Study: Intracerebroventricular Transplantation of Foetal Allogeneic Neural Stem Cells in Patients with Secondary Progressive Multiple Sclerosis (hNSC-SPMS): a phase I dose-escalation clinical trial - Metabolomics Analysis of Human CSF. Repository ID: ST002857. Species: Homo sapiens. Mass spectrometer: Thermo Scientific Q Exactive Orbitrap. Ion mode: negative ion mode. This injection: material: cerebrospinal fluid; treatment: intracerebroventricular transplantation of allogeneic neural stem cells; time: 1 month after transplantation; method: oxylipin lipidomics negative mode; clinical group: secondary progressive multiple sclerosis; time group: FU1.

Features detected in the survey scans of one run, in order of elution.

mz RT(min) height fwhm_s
536.7122 0.64 1.3e5 2
390.8435 0.65 3.4e5 3
526.6839 0.65 3.4e5 3
642.6011 0.65 3.3e5 4
596.6220 0.65 3.1e5 6
594.6249 0.65 2.7e5 3
536.6662 0.65 2.5e5 6
324.8228 0.65 2.4e5 6
662.5728 0.65 2.4e5 3
480.7047 0.65 2.4e5 5
564.7192 0.65 2.3e5 7
468.7255 0.65 2.2e5 3
478.7074 0.65 2.1e5 6
180.0586 0.65 1.8e5 2
392.8406 0.65 1.7e5 1
633.5938 0.65 1.7e5 3
654.5821 0.65 1.6e5 3
635.5904 0.65 1.4e5 2
284.8208 0.65 1.2e5 2
506.7602 0.65 2.9e5 7
754.5260 0.65 2.8e5 4
408.7699 0.65 2.7e5 4
634.6134 0.65 2.6e5 7
206.9078 0.65 2.4e5 6
590.5890 0.65 2.4e5 5
573.1087 0.65 2.4e5 8
672.6809 0.65 2.3e5 5
659.5551 0.65 2.2e5 3
663.5715 0.65 1.9e5 2
538.6627 0.65 1.9e5 3
308.0987 0.65 1.6e5 4
446.8051 0.65 1.4e5 2
624.5844 0.66 3.2e5 5
120.9535 0.66 2.2e5 4
556.7632 0.66 2.2e5 7
700.5595 0.66 2.0e5 7
257.0754 0.66 2.0e5 2
716.5145 0.66 1.5e5 1
322.8256 0.66 1.5e5 3
682.5454 0.66 1.4e5 2
